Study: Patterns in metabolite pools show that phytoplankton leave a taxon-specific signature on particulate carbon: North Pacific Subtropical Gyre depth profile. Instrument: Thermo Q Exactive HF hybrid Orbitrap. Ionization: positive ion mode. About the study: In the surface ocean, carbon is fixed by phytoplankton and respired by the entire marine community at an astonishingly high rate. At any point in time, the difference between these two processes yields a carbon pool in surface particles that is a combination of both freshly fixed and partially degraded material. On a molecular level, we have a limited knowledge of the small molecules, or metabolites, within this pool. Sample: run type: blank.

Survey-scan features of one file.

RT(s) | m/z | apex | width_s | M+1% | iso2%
263 | 396.187 | 4.9e4 | 4 | - | -
263 | 111.021 | 3.1e5 | 2 | - | -
264 | 442.229 | 1.1e5 | 3 | - | -
264 | 447.184 | 1.0e5 | 4 | - | -
264 | 470.260 | 6.9e4 | 4 | - | -
264 | 407.192 | 5.8e4 | 2 | - | -
265 | 127.039 | 2.2e5 | 2 | - | -
265 | 110.060 | 1.2e5 | 2 | - | -
265 | 167.107 | 1.1e5 | 12 | - | -
265 | 126.055 | 1.0e5 | 2 | - | -
265 | 143.034 | 8.4e4 | 1 | - | -
265 | 141.047 | 5.0e5 | 1 | - | -
265 | 243.123 | 8.9e4 | 2 | - | -
266 | 260.128 | 2.9e5 | 2 | 12 | -
267 | 303.144 | 5.7e4 | 5 | - | -
267 | 320.171 | 6.6e4 | 4 | - | -
267 | 136.062 | 3.1e5 | 1 | - | -
267 | 123.046 | 6.7e4 | 5 | - | -
268 | 111.021 | 2.9e5 | 2 | - | -
268 | 325.126 | 5.0e4 | 4 | - | -
269 | 263.149 | 1.5e5 | 3 | - | -
269 | 280.176 | 2.0e5 | 2 | - | -
269 | 308.207 | 1.6e5 | 3 | - | -
269 | 285.131 | 9.7e4 | 2 | - | -
269 | 370.207 | 6.7e4 | 3 | - | -
269 | 157.086 | 5.6e4 | 4 | - | -
270 | 355.139 | 9.2e4 | 9 | - | -
271 | 123.046 | 6.8e4 | 2 | - | -
271 | 359.170 | 3.8e5 | 4 | 21 | -
271 | 394.208 | 2.0e5 | 4 | 18 | -
271 | 301.128 | 1.7e5 | 4 | 15 | -
271 | 228.581 | 8.2e4 | 4 | - | -
271 | 399.163 | 7.4e4 | 4 | - | -
272 | 177.128 | 6.7e4 | 4 | - | -
272 | 369.155 | 7.2e4 | 6 | - | -
272 | 377.181 | 6.2e4 | 8 | - | -
273 | 136.062 | 3.6e5 | 2 | - | -
273 | 141.047 | 3.1e5 | 2 | - | -
274 | 143.040 | 2.2e5 | 255 | - | -
274 | 507.208 | 1.2e5 | 10 | - | -
